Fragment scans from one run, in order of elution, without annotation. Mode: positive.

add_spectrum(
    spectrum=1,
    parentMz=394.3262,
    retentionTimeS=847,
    peaks={106.0605: 0.5, 134.0893: 23.8, 135.0919: 3.1, 148.1086: 0.5, 282.2025: 0.6, 322.2359: 4.6, 323.2420: 6.5, 324.2453: 1.2, 394.3259: 100.0}
)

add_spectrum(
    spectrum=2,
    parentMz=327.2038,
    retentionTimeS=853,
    peaks={82.9356: 6.2, 186.2016: 8.4, 194.8533: 6.8, 201.0418: 6.9, 202.8546: 8.5, 211.8592: 8.5, 212.8537: 8.5, 215.8719: 9.1, 217.8660: 7.7, 228.8752: 10.4, 230.1181: 8.3, 230.8442: 9.8, 233.8729: 7.1, 234.1132: 7.0, 235.8739: 8.7, 235.9019: 5.9, 243.8647: 8.5, 244.8662: 7.7, 261.8714: 10.1, 289.1255: 6.4, 325.1903: 15.7, 327.2040: 100.0}
)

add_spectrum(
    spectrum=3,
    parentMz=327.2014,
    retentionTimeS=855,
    peaks={100.9466: 10.6, 124.0760: 6.6, 161.9988: 5.7, 174.9772: 6.1, 192.8543: 10.6, 194.8767: 5.4, 196.8545: 6.4, 207.1251: 5.9, 210.8632: 13.5, 212.8597: 9.6, 220.8517: 9.2, 226.9889: 6.0, 228.8745: 6.3, 230.8483: 10.6, 232.8357: 5.7, 233.8804: 11.6, 238.8564: 10.1, 243.8626: 7.4, 245.0042: 5.6, 261.8760: 6.9, 325.1848: 8.7, 327.2017: 100.0}
)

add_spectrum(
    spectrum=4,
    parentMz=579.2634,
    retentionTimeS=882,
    peaks={88.0581: 13.4, 158.9407: 13.4, 162.0336: 10.5, 190.8763: 11.2, 240.9388: 9.4, 241.1116: 9.5, 283.2434: 9.0, 295.1234: 9.5, 297.0866: 10.1, 327.1750: 10.5, 332.0936: 9.4, 351.1656: 15.1, 351.1992: 11.7, 354.9413: 9.0, 361.2488: 11.0, 369.1900: 11.4, 415.0192: 11.0, 469.1202: 12.5, 489.7212: 11.4, 493.1713: 9.0, 577.1391: 9.5, 579.2586: 100.0}
)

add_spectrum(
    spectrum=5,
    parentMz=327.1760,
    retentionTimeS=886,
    peaks={97.0317: 9.3, 104.0762: 10.7, 115.9427: 14.5, 117.9412: 14.9, 158.9334: 20.1, 186.1910: 9.8, 192.8389: 21.2, 194.8342: 15.8, 210.8503: 14.8, 212.8465: 13.9, 215.8528: 10.9, 217.8452: 13.3, 220.8348: 39.7, 233.8564: 14.1, 240.8339: 20.3, 245.0386: 10.0, 245.8448: 9.6, 251.8599: 12.0, 261.8524: 15.4, 324.0160: 9.7, 325.1576: 24.5, 327.1740: 100.0}
)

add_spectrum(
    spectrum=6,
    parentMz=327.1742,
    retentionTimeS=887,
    peaks={124.0667: 10.4, 135.1000: 11.2, 158.9389: 18.0, 186.0562: 11.4, 186.1896: 13.0, 192.8433: 24.2, 215.8537: 19.7, 216.8539: 14.3, 222.8234: 10.9, 228.8514: 16.3, 230.8284: 13.5, 232.8206: 13.8, 233.8617: 17.4, 238.8397: 19.7, 239.8439: 11.8, 251.8686: 11.1, 261.8459: 14.7, 262.8535: 14.1, 263.8506: 16.9, 279.8589: 11.5, 325.1558: 24.6, 327.1729: 100.0}
)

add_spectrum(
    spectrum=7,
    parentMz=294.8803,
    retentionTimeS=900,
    peaks={115.9408: 71.5, 116.0855: 8.3, 116.9485: 19.2, 117.9359: 100.0, 119.9335: 25.0, 121.9262: 10.2, 133.9463: 19.2, 135.9430: 11.5, 158.9322: 9.0, 167.0895: 9.0, 196.0496: 12.0, 211.9051: 13.0, 213.9026: 8.6, 229.9082: 20.2, 231.9070: 10.4, 232.9097: 9.8, 247.9218: 31.5, 249.9196: 11.8, 251.9283: 8.3, 252.9230: 9.0, 269.1342: 8.6, 282.0876: 8.8}
)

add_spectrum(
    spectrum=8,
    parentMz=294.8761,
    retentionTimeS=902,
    peaks={115.9402: 76.9, 117.9346: 100.0, 119.9314: 10.9, 125.9344: 9.3, 126.9396: 12.7, 127.9358: 8.0, 133.9471: 15.9, 135.8949: 8.1, 157.9768: 9.4, 158.0417: 9.6, 158.9301: 14.6, 207.0909: 9.7, 209.9754: 8.0, 211.9028: 11.7, 213.8936: 12.8, 214.9058: 9.1, 229.9133: 42.9, 235.0687: 8.0, 247.9077: 13.9, 254.2337: 9.4, 263.0974: 10.8, 270.9308: 10.2}
)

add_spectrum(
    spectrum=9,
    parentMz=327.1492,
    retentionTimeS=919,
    peaks={115.9344: 13.1, 116.9437: 10.7, 117.9322: 15.9, 156.9437: 12.9, 192.8246: 18.3, 203.8445: 8.7, 210.8331: 11.7, 211.8355: 7.2, 212.8250: 10.1, 215.8381: 8.1, 216.8431: 7.9, 217.8274: 9.3, 221.8190: 9.2, 222.8172: 9.0, 228.8390: 9.5, 230.8290: 9.3, 233.8423: 23.7, 238.8195: 12.8, 240.8109: 8.1, 245.8255: 10.8, 325.1332: 11.8, 327.1507: 100.0}
)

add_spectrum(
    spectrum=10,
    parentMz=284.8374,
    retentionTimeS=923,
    peaks={115.9324: 23.2, 116.9405: 27.9, 185.8303: 20.8, 192.8226: 83.0, 194.8229: 26.0, 202.8185: 54.1, 210.8294: 54.9, 212.8259: 25.4, 215.8353: 69.3, 216.8349: 40.7, 217.8295: 40.7, 220.8125: 100.0, 222.8179: 31.7, 228.8338: 55.7, 229.8362: 31.3, 230.8172: 31.1, 232.8062: 33.5, 233.8392: 39.7, 235.8343: 34.7, 238.8201: 52.7, 240.8116: 33.1, 251.8494: 24.0}
)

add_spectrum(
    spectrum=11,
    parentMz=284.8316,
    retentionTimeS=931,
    peaks={115.9328: 51.8, 116.9455: 20.9, 117.9248: 56.6, 174.8179: 18.1, 192.8195: 94.8, 194.8124: 29.5, 195.8154: 17.8, 203.8041: 17.2, 210.8272: 100.0, 212.8212: 20.0, 215.8289: 49.7, 217.8238: 26.4, 220.8088: 54.8, 222.7992: 26.4, 228.8303: 77.9, 230.8131: 31.0, 233.8336: 23.7, 235.8326: 38.7, 238.8111: 28.0, 240.8085: 24.3, 251.8396: 25.2, 283.1241: 17.8}
)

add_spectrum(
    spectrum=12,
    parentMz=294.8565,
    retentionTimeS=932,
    peaks={99.0136: 8.3, 115.9310: 100.0, 116.9343: 19.1, 117.9267: 85.7, 118.9300: 9.8, 119.0499: 8.9, 119.9229: 15.2, 120.0561: 8.4, 120.9287: 8.1, 128.9338: 8.7, 132.1583: 9.0, 133.9366: 13.7, 136.9254: 8.9, 147.0721: 7.5, 158.9165: 9.2, 211.8818: 9.8, 211.9353: 8.3, 213.8812: 10.1, 229.8892: 31.1, 231.0445: 8.0, 257.1047: 7.8, 267.1112: 8.9}
)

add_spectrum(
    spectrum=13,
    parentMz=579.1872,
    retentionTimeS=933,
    peaks={59.0048: 9.6, 158.9115: 10.2, 170.9232: 9.4, 172.9638: 9.6, 181.8979: 8.3, 223.0281: 8.6, 243.0137: 10.1, 283.0405: 10.5, 293.0481: 8.6, 317.0859: 8.6, 341.9792: 8.8, 374.1599: 8.2, 375.1353: 9.0, 376.1270: 7.9, 413.1752: 9.7, 415.0356: 9.0, 416.4134: 8.2, 417.1072: 9.9, 508.1524: 8.0, 509.8563: 8.3, 577.1790: 10.4, 579.1921: 100.0}
)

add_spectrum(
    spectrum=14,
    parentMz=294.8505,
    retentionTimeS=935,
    peaks={100.9277: 14.9, 115.9290: 83.9, 116.9347: 14.0, 117.9255: 100.0, 118.9246: 15.1, 119.9188: 20.4, 133.9326: 15.6, 137.9299: 12.0, 147.0362: 12.7, 155.9244: 11.7, 158.9188: 29.2, 170.0358: 12.9, 211.8820: 24.9, 213.8720: 12.7, 215.8707: 10.4, 227.0617: 14.5, 229.8917: 17.2, 237.0643: 11.5, 247.8930: 22.4, 248.9009: 10.8, 249.9996: 12.0, 254.0919: 10.6}
)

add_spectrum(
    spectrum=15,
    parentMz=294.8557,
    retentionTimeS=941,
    peaks={69.1005: 9.2, 115.8426: 7.0, 115.9309: 100.0, 117.9274: 68.3, 118.9334: 10.1, 119.9202: 13.4, 126.9305: 7.3, 133.9369: 12.5, 141.9780: 7.9, 160.9747: 8.5, 164.9503: 8.5, 166.9576: 7.4, 179.0168: 7.4, 187.0859: 7.3, 187.9132: 7.1, 195.9110: 7.5, 211.0598: 8.3, 211.8865: 22.7, 229.8918: 16.1, 233.1483: 8.0, 247.9028: 16.9, 249.9021: 9.7}
)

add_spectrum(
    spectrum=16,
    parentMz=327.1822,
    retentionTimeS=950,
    peaks={115.9472: 35.5, 158.9405: 17.6, 192.8417: 17.0, 194.8445: 17.8, 202.8394: 17.2, 210.8505: 24.4, 212.9895: 19.3, 215.8599: 25.0, 216.8607: 24.0, 217.8521: 20.8, 222.8290: 17.0, 230.8377: 19.3, 232.8386: 15.7, 233.8658: 37.6, 234.8690: 33.3, 235.8629: 24.4, 238.8436: 21.4, 245.8463: 20.2, 251.8768: 25.0, 263.8395: 18.5, 325.1601: 31.2, 327.1824: 100.0}
)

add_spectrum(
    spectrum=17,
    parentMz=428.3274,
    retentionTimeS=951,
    peaks={157.0069: 9.9, 158.9429: 8.5, 169.9809: 7.4, 171.9899: 8.4, 172.9636: 7.9, 194.8821: 7.5, 199.8608: 10.0, 202.9976: 9.7, 219.1864: 7.6, 266.9166: 7.6, 302.1155: 7.8, 311.0594: 7.5, 319.9168: 7.6, 336.1037: 8.2, 343.1768: 7.5, 371.2021: 9.9, 381.1012: 7.2, 385.1356: 7.9, 389.0813: 8.8, 414.3172: 8.1, 426.3188: 9.3, 428.3260: 100.0}
)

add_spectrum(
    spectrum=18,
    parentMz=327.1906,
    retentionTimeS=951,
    peaks={115.9486: 10.6, 116.9521: 7.5, 151.9514: 7.6, 186.2019: 14.5, 192.8479: 11.9, 194.8397: 15.2, 202.8380: 10.6, 215.8635: 11.4, 217.8556: 9.1, 220.8491: 13.3, 222.8348: 10.3, 228.8721: 11.8, 230.8367: 31.3, 232.8354: 7.6, 233.8725: 21.5, 235.9165: 7.5, 241.8484: 10.5, 243.8539: 16.9, 251.8782: 10.9, 261.8604: 9.3, 325.1757: 17.3, 327.1905: 100.0}
)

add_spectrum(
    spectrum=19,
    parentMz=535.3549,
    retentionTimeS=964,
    peaks={119.0190: 13.6, 135.0065: 12.0, 140.0838: 16.3, 158.9740: 12.8, 199.0177: 13.6, 225.1457: 13.6, 252.8942: 12.6, 279.9751: 13.2, 280.0050: 14.4, 284.8522: 12.4, 286.1756: 13.0, 306.8224: 13.4, 309.8421: 14.0, 318.8089: 25.0, 381.8077: 16.5, 382.8466: 14.6, 408.8106: 13.6, 426.8265: 17.1, 489.8265: 17.7, 526.2056: 13.4, 533.3018: 13.4, 535.3546: 100.0}
)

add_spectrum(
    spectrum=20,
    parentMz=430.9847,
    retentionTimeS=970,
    peaks={90.9910: 11.5, 126.9960: 9.4, 140.9936: 9.6, 149.0750: 10.5, 158.9568: 11.6, 158.9906: 100.0, 163.8180: 7.6, 169.0755: 8.0, 184.9197: 25.4, 210.0164: 7.3, 226.9857: 54.2, 227.0787: 8.7, 228.9913: 9.2, 266.2457: 8.0, 267.0897: 9.3, 269.1176: 7.7, 294.9922: 15.4, 332.1914: 7.8, 370.2292: 7.8, 371.2056: 7.7, 428.3158: 11.6, 429.3845: 8.0}
)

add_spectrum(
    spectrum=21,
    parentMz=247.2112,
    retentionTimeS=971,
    peaks={104.8699: 3.0, 107.0797: 7.4, 120.9407: 2.4, 124.1096: 100.0, 125.1120: 8.0, 148.1138: 40.8, 149.1163: 4.2, 165.1439: 13.7, 166.1443: 5.4, 189.1489: 4.8, 190.1359: 3.7}
)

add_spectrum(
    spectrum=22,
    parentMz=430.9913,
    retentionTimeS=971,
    peaks={90.9930: 17.8, 158.9621: 8.6, 158.9921: 100.0, 161.0038: 9.4, 182.9235: 8.6, 184.9213: 16.3, 192.1082: 10.1, 226.1012: 12.8, 226.9926: 71.8, 228.0664: 13.8, 228.9980: 7.0, 252.9338: 10.5, 270.6998: 7.9, 282.2483: 12.7, 294.9913: 13.1, 308.1732: 7.2, 321.1564: 8.7, 365.2686: 8.1, 366.2114: 10.9, 389.1923: 7.7, 428.3151: 8.3, 429.4047: 9.9}
)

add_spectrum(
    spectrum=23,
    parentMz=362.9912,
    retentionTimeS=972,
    peaks={90.9933: 12.5, 97.9031: 6.8, 116.0697: 7.2, 137.1188: 8.4, 143.8143: 8.0, 147.1399: 6.8, 158.9924: 100.0, 159.9939: 6.6, 163.1728: 7.6, 164.9041: 5.2, 189.0784: 5.7, 226.9936: 25.7, 235.0601: 5.8, 255.2629: 7.1, 276.0672: 8.2, 300.9710: 6.1, 333.3905: 5.3, 360.4101: 5.8, 361.1617: 7.6, 361.2085: 6.8, 361.2486: 8.4, 361.4025: 7.1}
)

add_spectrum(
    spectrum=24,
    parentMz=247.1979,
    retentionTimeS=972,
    peaks={107.0732: 12.1, 124.1026: 100.0, 125.1043: 8.3, 148.1053: 27.2, 149.1053: 6.6, 165.1334: 12.6, 188.1489: 2.1, 189.1374: 3.5}
)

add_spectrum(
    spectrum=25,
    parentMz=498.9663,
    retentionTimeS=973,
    peaks={90.9870: 12.7, 104.0657: 7.3, 133.1084: 7.1, 158.9827: 100.0, 159.0186: 8.8, 159.9864: 13.8, 166.1124: 7.6, 184.9113: 12.6, 185.9133: 7.7, 226.9807: 53.3, 240.9444: 7.7, 252.9114: 11.6, 257.2664: 9.3, 268.0911: 7.0, 271.1849: 6.8, 291.7018: 8.4, 334.0113: 8.1, 365.1574: 7.0, 370.2117: 7.6, 386.0244: 6.8, 420.2908: 7.4, 497.2464: 9.0}
)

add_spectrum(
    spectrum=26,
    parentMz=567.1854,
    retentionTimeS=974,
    peaks={90.9955: 23.1, 133.1127: 47.9, 144.1064: 58.8, 158.9982: 53.0, 166.1258: 37.7, 177.1474: 20.7, 178.1485: 22.6, 184.9259: 20.3, 210.1607: 44.8, 221.1841: 35.8, 222.1867: 25.4, 227.0016: 100.0, 252.9240: 21.1, 254.1957: 42.9, 294.9943: 26.1, 331.2432: 26.7, 481.3721: 20.7, 528.7907: 30.2, 533.9043: 26.3, 537.3952: 22.6, 559.4270: 25.2, 564.6454: 33.8}
)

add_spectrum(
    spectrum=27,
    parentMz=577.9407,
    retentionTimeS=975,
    peaks={102.0890: 14.3, 133.1140: 70.8, 144.1077: 66.7, 146.1268: 17.0, 166.1255: 100.0, 177.1492: 71.5, 188.1436: 43.8, 193.1559: 15.7, 199.1349: 17.6, 206.8148: 16.5, 210.1620: 37.2, 221.1812: 26.3, 226.9979: 13.9, 232.1786: 38.5, 244.0916: 14.9, 254.2004: 20.2, 306.9572: 13.4, 397.7909: 14.4, 454.0065: 15.5, 564.0378: 19.7, 569.4327: 22.9, 573.9627: 13.9}
)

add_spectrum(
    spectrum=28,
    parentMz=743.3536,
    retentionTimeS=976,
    peaks={124.1104: 29.8, 133.1179: 97.6, 144.1101: 54.2, 145.1155: 31.8, 166.1325: 70.7, 168.1434: 30.3, 175.1372: 35.7, 177.1551: 100.0, 188.1506: 68.7, 191.8110: 35.5, 210.1664: 39.2, 221.1862: 37.4, 232.1850: 59.4, 243.1850: 33.0, 254.2009: 45.8, 331.2496: 42.1, 375.2901: 29.6, 498.7317: 34.0, 614.4722: 28.8, 710.3071: 29.1, 714.1890: 35.5, 740.6255: 30.8}
)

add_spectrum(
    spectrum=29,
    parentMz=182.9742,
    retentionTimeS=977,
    peaks={96.9440: 16.6, 97.9746: 13.6, 98.9679: 66.4, 99.9774: 13.9, 113.0550: 9.5, 113.9487: 9.2, 113.9731: 7.7, 115.0697: 8.4, 115.9542: 8.4, 116.8721: 8.3, 116.9807: 100.0, 117.9859: 19.4, 126.9764: 52.0, 127.9850: 15.6, 128.9565: 9.0, 130.9598: 8.3, 131.9602: 8.2, 137.9771: 8.3, 140.1063: 9.2, 141.9484: 7.1, 141.9713: 10.4, 155.9879: 9.8}
)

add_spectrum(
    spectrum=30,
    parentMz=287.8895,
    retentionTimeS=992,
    peaks={118.9420: 19.2, 124.0838: 19.9, 144.8641: 21.1, 161.8703: 20.6, 162.8055: 14.9, 162.8769: 17.2, 170.8681: 17.0, 172.8607: 54.2, 179.8809: 19.3, 180.8835: 23.6, 188.8674: 15.1, 189.8738: 16.3, 190.8724: 100.0, 192.9078: 16.3, 199.8740: 14.7, 200.8616: 33.7, 202.8742: 18.8, 207.8874: 16.3, 208.8816: 62.1, 224.8961: 23.2, 226.8916: 71.8, 254.8852: 14.7}
)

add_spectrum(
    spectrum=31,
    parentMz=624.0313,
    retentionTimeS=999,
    peaks={331.9527: 3.6, 393.9709: 2.3, 413.9757: 2.2, 415.9722: 2.1, 455.9860: 3.3, 457.9872: 2.1, 475.9942: 4.8, 477.9872: 6.2, 540.0062: 14.2, 558.0144: 4.7, 622.0306: 100.0, 624.0352: 2.2}
)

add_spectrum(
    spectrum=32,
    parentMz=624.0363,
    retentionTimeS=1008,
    peaks={331.9503: 2.8, 351.9621: 2.5, 393.9669: 6.7, 413.9762: 2.8, 415.9714: 2.8, 455.9841: 3.0, 475.9940: 4.3, 477.9875: 7.6, 540.0043: 16.9, 541.0144: 3.0, 558.0157: 4.5, 622.0290: 100.0}
)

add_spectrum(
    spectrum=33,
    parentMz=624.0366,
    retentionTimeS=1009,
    peaks={331.9507: 2.2, 393.9692: 5.1, 415.9732: 3.8, 455.9842: 4.0, 475.9951: 2.9, 477.9865: 6.1, 540.0040: 16.6, 541.0032: 2.4, 558.0133: 3.8, 622.0294: 100.0, 624.0336: 3.2}
)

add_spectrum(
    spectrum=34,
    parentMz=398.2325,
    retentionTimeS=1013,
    peaks={115.9578: 100.0, 117.9594: 24.9, 159.9697: 23.9, 177.9779: 16.7, 206.9669: 16.3, 210.8755: 18.9, 221.8685: 17.3, 222.8978: 22.1, 223.9964: 18.5, 228.8919: 17.3, 238.8715: 24.3, 240.9213: 18.3, 243.9570: 17.5, 246.9738: 20.9, 247.9339: 29.3, 256.8842: 41.4, 284.3076: 17.1, 285.9489: 20.5, 331.9518: 34.3, 351.1852: 26.3, 351.9661: 17.3, 375.9581: 18.5}
)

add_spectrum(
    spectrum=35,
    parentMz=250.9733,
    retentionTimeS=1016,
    peaks={89.9730: 8.0, 99.9908: 11.4, 113.9624: 9.6, 115.9594: 100.0, 116.9688: 8.4, 122.1017: 8.1, 124.9249: 8.0, 132.9227: 9.1, 133.9682: 33.6, 142.9406: 9.4, 146.9948: 9.0, 149.9326: 8.6, 151.9666: 9.2, 152.9489: 8.3, 158.9205: 11.5, 170.9160: 8.1, 186.9315: 9.8, 190.8408: 8.1, 201.0966: 9.2, 221.8951: 8.7, 226.8884: 8.6, 248.8826: 8.7}
)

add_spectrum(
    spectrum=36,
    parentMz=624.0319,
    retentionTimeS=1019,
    peaks={331.9532: 2.3, 351.9556: 2.1, 393.9707: 3.6, 413.9789: 3.0, 415.9708: 3.8, 455.9850: 3.3, 475.9952: 3.1, 477.9891: 8.1, 540.0057: 14.3, 541.0051: 2.6, 558.0151: 5.2, 622.0297: 100.0, 622.1245: 2.2, 624.0352: 3.3}
)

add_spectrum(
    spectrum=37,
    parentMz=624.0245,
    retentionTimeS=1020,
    peaks={290.9258: 2.0, 351.9555: 2.6, 393.9680: 4.3, 413.9719: 2.5, 415.9675: 3.5, 455.9833: 3.7, 475.9901: 6.3, 477.9840: 5.3, 540.0026: 18.1, 541.0035: 2.5, 558.0126: 5.7, 622.0222: 100.0, 624.0256: 4.0}
)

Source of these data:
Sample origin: Homo sapiens
Acquired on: maXis
Preparation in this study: C18 reversed-phase LC-MS/MS, positive polarity, maXis instrument.
Clinical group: inflammatory bowel disease
Material: stool
Method: C18 LC-MS/MS, positive mode, maXis
Dataset: IBD Biobank Stool Samples - C18-LC-MS/MS Positive Polarity
